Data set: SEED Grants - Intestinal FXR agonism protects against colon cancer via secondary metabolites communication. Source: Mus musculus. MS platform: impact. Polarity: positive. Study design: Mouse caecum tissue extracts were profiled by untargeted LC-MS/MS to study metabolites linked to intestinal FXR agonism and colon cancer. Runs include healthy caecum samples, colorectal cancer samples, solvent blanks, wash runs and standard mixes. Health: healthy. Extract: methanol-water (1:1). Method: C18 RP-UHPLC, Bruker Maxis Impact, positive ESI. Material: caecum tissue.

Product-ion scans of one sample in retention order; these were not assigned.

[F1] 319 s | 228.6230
strong (>30%): 166.0759 183.1022
medium (5-30%): 165.0695 167.0798 174.0547 181.0867 182.0957 184.1064 199.0731
weak (<5%): 129.0326 146.0587 147.0432 156.0451 163.0618 168.0789 180.0808 198.0672 200.0765

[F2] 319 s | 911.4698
strong (>30%): 183.1022
medium (5-30%): 182.0960 184.1058
weak (<5%): 456.2393

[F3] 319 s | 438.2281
strong (>30%): 183.1025 348.0871 390.0434
medium (5-30%): 182.0961 184.1063 349.0920 374.0673 375.0685 391.0463 408.0533
weak (<5%): 141.0717 209.0833 248.1271 335.1842 354.2080 392.0489 409.0579 436.0918

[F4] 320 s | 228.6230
strong (>30%): 166.0753 183.1024
medium (5-30%): 165.0687 167.0801 174.0546 181.0872 182.0956 184.1069 199.0737
weak (<5%): 128.0484 129.0329 131.0704 146.0592 147.0437 156.0441 168.0793 180.0800 200.0766

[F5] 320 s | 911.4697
strong (>30%): 183.1021
medium (5-30%): 182.0960 184.1052
weak (<5%): 159.0655 409.1602 458.3243 524.2646

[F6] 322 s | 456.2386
strong (>30%): 183.1021
medium (5-30%): 182.0958 184.1056

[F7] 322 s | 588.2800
strong (>30%): 207.1025 279.1235
medium (5-30%): 183.1018 197.1196 206.0955 208.1056 211.1361 233.1178 237.1125 249.1126 250.1158 261.1122 278.1125 280.1266 297.1342 315.1428 534.2466 570.2670

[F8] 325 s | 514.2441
strong (>30%): 225.1129
medium (5-30%): 182.0960 183.1020 184.0875 224.1070 226.1163
weak (<5%): 197.1185 211.1337 227.1198 241.1431 257.1395

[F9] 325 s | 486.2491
strong (>30%): 213.1128
medium (5-30%): 146.0597 198.0894 212.1064 214.1161 274.1431
weak (<5%): 148.0755 162.1121 164.0692 170.0953 183.1008 185.1175 197.0827 197.1173 199.0930 256.1340 275.1474 486.2501

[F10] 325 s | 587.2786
strong (>30%): 211.1331
medium (5-30%): 207.1034 210.1272 212.1370
weak (<5%): 183.1014 195.1015 196.1065 197.1183 208.1023 211.0953 213.1407 225.1122 226.1181 249.1121 279.1264 570.2102

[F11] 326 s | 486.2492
strong (>30%): 213.1129
medium (5-30%): 146.0594 198.0895 212.1066 214.1163 274.1436
weak (<5%): 147.0621 164.0705 170.0943 185.1181 197.0829 199.0929 215.1197 256.1328 275.1469 486.2488

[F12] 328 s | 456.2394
strong (>30%): 183.1020
medium (5-30%): 182.0966 184.1063
weak (<5%): 166.0744

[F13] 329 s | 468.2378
strong (>30%): 197.1178
medium (5-30%): 183.1020 196.1116 198.1214
weak (<5%): 181.0882 182.0952 468.2363

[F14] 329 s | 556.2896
strong (>30%): 266.1526 267.1596
medium (5-30%): 120.0796 166.0850 182.0969 183.1027 211.1362 235.1348 236.1392 268.1634 281.1389 335.2281 525.2715
weak (<5%): 130.0872 197.1222 526.2795 527.2816 538.2836

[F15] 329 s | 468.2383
strong (>30%): 197.1178
medium (5-30%): 183.1023 196.1115 198.1212
weak (<5%): 109.0643 182.0946 468.2395

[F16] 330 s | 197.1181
strong (>30%): 155.0832 182.0948 197.1185
medium (5-30%): 142.0772 153.0678 154.0769 156.0897 166.0770 166.9276 168.0934 181.0897 183.1018 195.1060
weak (<5%): 83.9484 167.1153 169.0906 180.0796 194.9997

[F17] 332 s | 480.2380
strong (>30%): 197.1180 211.0974 211.1334
medium (5-30%): 183.1018 184.0868 184.1055 196.1098 198.1223 210.0904 212.1006 212.1376 478.2198
weak (<5%): 182.0941 195.1031 210.1272 459.3295 465.2540 480.2346

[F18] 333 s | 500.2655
strong (>30%): 197.1179 211.1335 500.2653
medium (5-30%): 177.0775 196.1126 198.1228 199.0963 210.1277 212.1388 213.0785 227.0918 374.1966 387.1670
weak (<5%): 183.1019 213.1425 226.0857 228.0958 402.1919

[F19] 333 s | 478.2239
strong (>30%): 197.1181 211.1335 478.2231
medium (5-30%): 196.1114 198.1213 210.0918 210.1262 211.0991 212.1377 458.3290
weak (<5%): 105.0316 183.0996 199.1201 440.3209 441.3215 459.3377 463.2012 476.3419

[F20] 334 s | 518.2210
strong (>30%): 227.0760 228.0836 229.0901 245.0845
medium (5-30%): 197.1153 211.1324 212.1367 214.0665 226.0722 230.0627 230.0923 231.0661 235.1351 244.0774 246.0853 498.3196 516.3287
weak (<5%): 231.0916

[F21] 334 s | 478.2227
strong (>30%): 197.1184 211.1341
medium (5-30%): 196.1120 198.1195 210.0900 210.1283 211.0977 212.1381 478.2231
weak (<5%): 105.0338 131.0872 182.0957 183.0795 183.1018 213.1415 244.1304 460.2197 463.1924

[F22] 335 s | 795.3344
strong (>30%): 409.1614
medium (5-30%): 196.1110 197.1160 410.1663
weak (<5%): 110.0744 129.1032 130.0630 183.1057 198.1502 231.1007 312.1504 405.1722 409.2537 411.1676 411.2672 480.2764 489.2733 793.4078

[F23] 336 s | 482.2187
strong (>30%): 211.0984
medium (5-30%): 182.0959 183.1027 184.0863 210.0902 211.1324 212.1003
weak (<5%): 107.0839 135.1119 138.0212 149.0981 149.1366 181.0944 189.1313 197.1201 210.1236 212.1423 462.2284

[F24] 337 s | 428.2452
strong (>30%): 183.1023
medium (5-30%): 182.0966 184.1060
weak (<5%): 84.0834 91.0516 93.0711 121.1006 122.1044 130.0914 135.1182 147.9867 166.0774 199.1415 213.1630 337.1359 348.3285 398.2274 411.3575

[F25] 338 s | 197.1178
strong (>30%): 155.0831 181.0873 182.0947 197.1177
medium (5-30%): 153.0685 154.0761 165.0676 166.0812 168.0918 180.0830 183.0987 195.1025
weak (<5%): 129.0664 139.0549 151.0556 163.0384 169.0633 181.1745

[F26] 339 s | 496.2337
strong (>30%): 183.1019 197.1161 224.1042 225.1125 226.1203
medium (5-30%): 182.0998 184.0865 210.1286 211.0982 211.1335 227.1277 235.1373 411.2178 413.2355 429.2299 447.2361 465.2536 494.2500

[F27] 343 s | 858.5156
strong (>30%): 197.1180 470.2542
medium (5-30%): 196.1120 198.1215 469.2480 471.2578
weak (<5%): 472.2611

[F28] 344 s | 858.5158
strong (>30%): 197.1180 470.2545 471.2575
medium (5-30%): 196.1116 198.1212 469.2478
weak (<5%): 433.2340 472.2604

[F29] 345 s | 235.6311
strong (>30%): 183.1022 197.1177
medium (5-30%): 181.0878 182.0958 184.1065 196.1108 198.1215
weak (<5%): 146.0606 147.0435 155.0836 162.0570 163.0618 165.0693 166.0765 167.0763 168.0787 169.0893 174.0550

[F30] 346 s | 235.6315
strong (>30%): 183.1026 197.1192
medium (5-30%): 147.0473 155.0820 163.0610 174.0554 182.0948 184.1095 196.1091 198.1225
weak (<5%): 159.0697 166.0774 168.0845 169.0923 170.0972 173.0822 181.0866 195.1019

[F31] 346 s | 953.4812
strong (>30%): 197.1190 211.0973
medium (5-30%): 196.1127 198.1215 210.0907 437.1942 470.2505 506.2163 507.2224
weak (<5%): 120.0810 136.0739 212.1022 438.1959 457.2156 471.2598 484.2344 505.1998 558.2041

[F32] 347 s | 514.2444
strong (>30%): 199.0977 241.1077 274.1438
medium (5-30%): 146.0591 148.0749 164.0707 198.0917 200.0992 240.1017 242.1124 256.1338 275.1466 276.1570
weak (<5%): 159.0653 165.0742 223.0981 225.1128 228.1013

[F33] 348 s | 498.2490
strong (>30%): 183.1022 225.1130
medium (5-30%): 184.0865 224.1069 226.1165
weak (<5%): 182.0966 185.0899 227.1197

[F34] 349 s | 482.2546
strong (>30%): 197.1179 211.1336 482.2541
medium (5-30%): 196.1125 198.1216 210.1271 212.1374
weak (<5%): 109.0650 183.1020 195.1029 211.0962 213.1408 276.1744 277.1805 464.2435 466.2242 467.2307 468.2362

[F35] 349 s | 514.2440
strong (>30%): 225.1126
medium (5-30%): 182.0952 183.1022 184.0869 199.0969 223.0984 224.1066 226.1156 241.1085 274.1438
weak (<5%): 146.0587 159.0661 164.0691 197.1183 198.0919 211.1316 240.1028 242.1113

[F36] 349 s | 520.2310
strong (>30%): 520.2312
medium (5-30%): 183.1023 196.1116 197.1181 225.1156
weak (<5%): 129.1030 198.1223 211.1328 224.1185 226.1152 230.0725 231.0814 233.0756 234.1263 235.1315 426.1222 447.2465 518.3429

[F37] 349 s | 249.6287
strong (>30%): 183.1026 184.1085
medium (5-30%): 156.0909 162.0533 163.0610 166.0759 174.0537 182.0959 225.1126
weak (<5%): 128.0497 147.0453 156.0417 164.0682 167.0872 169.0848 185.1091 224.1073 226.1169

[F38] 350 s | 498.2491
strong (>30%): 183.1022 225.1129
medium (5-30%): 182.0956 184.0873 224.1069 226.1163
weak (<5%): 185.0901 227.1203

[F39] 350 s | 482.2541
strong (>30%): 197.1178 211.1338 482.2534
medium (5-30%): 196.1110 198.1209 210.1268 212.1364 467.2293
weak (<5%): 109.0633 183.1035 209.1195 211.1002 213.1420 276.1738 277.1803 464.2411 466.2188 468.2326

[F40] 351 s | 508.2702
strong (>30%): 235.1338 236.1398 508.2696
medium (5-30%): 220.1091 234.1281 237.1130 237.1424 268.1313
weak (<5%): 168.0917 169.0937 219.1035 238.1142 267.1245

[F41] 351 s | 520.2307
strong (>30%): 197.1178
medium (5-30%): 196.1123 198.1213
weak (<5%): 182.0946 183.1031 199.1216 235.1313 426.2668 520.2305

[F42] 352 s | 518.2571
strong (>30%): 196.1118 197.1181
medium (5-30%): 198.1209
weak (<5%): 181.0853 182.0972 183.1037 211.1343 212.1383 426.2620

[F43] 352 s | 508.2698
strong (>30%): 235.1341 236.1412 508.2698
medium (5-30%): 182.0978 195.1089 197.1150 211.1353 220.1136 221.1136 234.1290 237.1118 237.1434 268.1318
weak (<5%): 123.1174 183.1010 184.0756 209.1197 309.0744

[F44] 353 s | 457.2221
strong (>30%): 183.1023 184.0859
medium (5-30%): 182.0956 183.0802 185.0907
weak (<5%): 159.0671 177.0818 186.0925 197.1168 198.1192 209.0780 211.1345 257.0816 354.2660 399.1714 426.1977 455.3189 457.2185

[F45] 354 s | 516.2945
strong (>30%): 197.1162 211.1335
medium (5-30%): 181.0888 182.0915 196.1122 198.1212 199.0971 210.1278 212.1358 223.0968 224.1003 440.2780
weak (<5%): 183.1013 222.0905 225.1183 242.1105 484.2725 496.2340

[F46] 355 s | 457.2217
strong (>30%): 183.1019 184.0872
medium (5-30%): 182.0923 185.0895 211.1315 425.1913 457.2201
weak (<5%): 185.1153 192.0496 215.1758 223.1492 225.1641 243.0676 257.0795 383.1767 396.2346 399.1720 439.2099

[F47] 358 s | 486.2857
strong (>30%): 197.1179 211.1337 486.2850
medium (5-30%): 196.1118 198.1214 212.1374
weak (<5%): 179.0916 210.1273 471.2614 472.2683

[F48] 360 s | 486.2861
strong (>30%): 197.1182 211.1337 486.2857
medium (5-30%): 196.1117 198.1211 210.1278 212.1380
weak (<5%): 179.0924 471.2630 472.2674 484.2711

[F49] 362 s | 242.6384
strong (>30%): 197.1180
medium (5-30%): 196.1120 198.1217 211.1336
weak (<5%): 146.0624 147.0484 155.0851 162.0525 163.0615 181.0869 182.0934 183.1041 184.1057 195.1043 199.1264 210.1271 212.1418 213.1431

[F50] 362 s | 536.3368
strong (>30%): 120.0795 147.1156 166.0872 325.2528
medium (5-30%): 145.0997 148.1210 182.0963 183.1025 197.1253 213.1665 307.2411 326.2536 335.2372 353.2484 354.2481 371.2561 372.2605 536.3365

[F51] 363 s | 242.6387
strong (>30%): 197.1178
medium (5-30%): 182.0945 196.1117 198.1213 211.1336
weak (<5%): 146.0608 147.0435 155.0836 162.0542 163.0613 164.0673 181.0872 183.1032 195.1039 199.1258 210.1270 212.1403

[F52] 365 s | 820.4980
strong (>30%): 337.2357 484.2704
medium (5-30%): 197.1177 211.1328 335.2163 337.0976 338.2378 339.2485 483.2640 485.2716 486.2787 506.2504
weak (<5%): 196.1078 210.1269 336.2259 337.1312 337.2883 485.2335

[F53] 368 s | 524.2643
strong (>30%): 235.1333 236.1406 398.1963 524.2642
medium (5-30%): 220.1101 234.1275 237.1453 268.1297 397.1897 399.1992 426.1916
weak (<5%): 177.0777 221.1144 267.1240 380.1863 400.1979 425.1819 427.1958

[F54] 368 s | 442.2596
strong (>30%): 197.1176
medium (5-30%): 182.0939 183.1036 196.1119 198.1194 299.2574
weak (<5%): 136.0754 147.0316 165.0478 173.1324 179.0350 184.1052 199.0985 268.2257 268.2603 300.2613 313.9460 346.0338

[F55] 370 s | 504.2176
strong (>30%): 197.1184
medium (5-30%): 183.1018 196.1121 198.1199
weak (<5%): 121.1026 133.1017 137.0604 181.1032 182.0871 184.1045 199.1433 201.0750 229.0930 230.1091 235.1358 367.2106 502.3446 502.7152

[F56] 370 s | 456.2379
strong (>30%): 183.1024
medium (5-30%): 182.0957 184.1039 197.1187
weak (<5%): 122.0682 133.0971 149.0944 187.1484 196.1093 203.0969 211.1503 212.1345 237.1623 282.8855 285.2561 320.1539 382.7697 410.3065

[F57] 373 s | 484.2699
strong (>30%): 197.1177 209.0816 211.1329 484.2711
medium (5-30%): 183.1007 196.1115 198.1208 208.0767 210.0855 212.1402 469.2424 482.2521
weak (<5%): 210.1271 213.1422 216.0595 217.0644 239.1266 467.2250

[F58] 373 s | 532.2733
strong (>30%): 210.1264 211.1331
medium (5-30%): 183.1001 196.1121 197.1186 199.0962 212.1364 223.0963 440.2860 529.3674 532.2711
weak (<5%): 211.1029 241.1084 260.1805 295.1573 439.2849 484.2696 530.3870

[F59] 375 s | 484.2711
strong (>30%): 197.1183 211.1346 484.2689
medium (5-30%): 184.0721 196.1109 198.1205 209.0804 212.1350 469.2436
weak (<5%): 183.1027 199.1227 208.0777 210.0854 210.1256 211.0963 299.2616 468.2395 482.2559

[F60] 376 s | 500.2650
strong (>30%): 213.1127
medium (5-30%): 146.0592 178.0823 183.1009 197.1191 198.0857 211.1343 212.1100 212.1350 214.1189 288.1578 289.1613 500.2633
weak (<5%): 182.0948 185.1201 196.1154 211.0983 290.1604

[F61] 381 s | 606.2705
strong (>30%): 606.2701
medium (5-30%): 183.1028 184.1064 235.1337 256.2600 291.1276 319.1146 331.1166 333.1346 334.1401 578.2772
weak (<5%): 144.0111 181.0940 182.0981 197.1175 205.1950 335.1432 366.1313

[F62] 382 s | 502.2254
strong (>30%): 183.1018 229.0901
medium (5-30%): 214.0664 228.0841 230.0939
weak (<5%): 182.0963 184.1057 196.1088 197.1178 213.0588 215.0701 231.0873 455.2325 499.2914

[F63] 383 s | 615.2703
strong (>30%): 326.1386
medium (5-30%): 168.0935 325.1322 327.1412 328.1522 342.1417
weak (<5%): 127.0862 167.0862 182.0906 199.1001 211.1440 341.1233 355.0792 388.1361 489.2021 498.2444 588.2744 615.2781

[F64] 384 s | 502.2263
strong (>30%): 183.1021 229.0902
medium (5-30%): 182.0962 214.0668 228.0835 230.0931
weak (<5%): 184.1053 196.1112 197.1189 211.1308 213.0617 215.0703 231.0872 455.2315

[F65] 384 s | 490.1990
strong (>30%): 217.0636
medium (5-30%): 216.0569 218.0655 219.0608
weak (<5%): 220.0627

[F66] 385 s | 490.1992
strong (>30%): 217.0635
medium (5-30%): 216.0576 218.0651 219.0600
weak (<5%): 159.0652 183.0984 211.1337 220.0652 488.3683

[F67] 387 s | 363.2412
strong (>30%): 197.1180 211.1336
medium (5-30%): 100.1120 196.1112 198.1217 210.1276 212.1371
weak (<5%): 83.0858 101.1141 102.1179 170.9519 171.0679 182.0945 183.0987 199.1215 203.0926 213.1391 244.1283

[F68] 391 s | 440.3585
strong (>30%): 197.1194 211.1320
medium (5-30%): 89.0566 149.1109 161.1288 177.1140 196.1132 198.1220 210.1270 212.1339 232.1877 283.1749 308.9094 381.1027 427.2371
weak (<5%): 153.0627 207.1174 217.1569

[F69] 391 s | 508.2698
strong (>30%): 235.1335 236.1399 508.2695
medium (5-30%): 220.1110 234.1277 237.1442
weak (<5%): 219.1055 221.1160 268.1307

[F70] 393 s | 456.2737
strong (>30%): 183.1023 197.1183 211.1329 456.2754
medium (5-30%): 182.0960 184.1078 196.1114 198.1188 210.1252 212.1413 441.2535
weak (<5%): 199.1225 226.0923 282.2746 294.9740 331.1803 425.2682 442.2509

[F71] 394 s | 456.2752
strong (>30%): 183.1022 197.1174 211.1332 456.2769
medium (5-30%): 182.0963 184.1062 196.1129 198.1195 212.1396 441.2497
weak (<5%): 81.0731 141.0665 155.0129 210.1284 330.1725 331.1956 442.2504 453.2984

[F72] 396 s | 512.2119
strong (>30%): 239.0752 512.2107
medium (5-30%): 223.0985 227.1293 238.0677 240.0820
weak (<5%): 123.1150 181.0869 199.0996 211.1321 224.1014 226.1264 239.1344 241.0864 242.0779 312.2875 496.2310 497.3542

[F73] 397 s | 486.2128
strong (>30%): 197.1178 213.0766
medium (5-30%): 198.1214 199.0725 212.0697 214.0803
weak (<5%): 155.0824 166.0764 181.0890 182.0931 183.0786 183.1012 196.1120 199.1239 200.0784 211.1335 486.2121

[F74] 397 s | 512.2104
strong (>30%): 227.1285 239.0732 240.0806 512.2081
medium (5-30%): 199.0982 212.1058 223.0964 226.1207 238.0676 241.0847
weak (<5%): 181.0874 182.0921 183.1048 200.0651 211.0985 224.1024 241.1050 272.0707
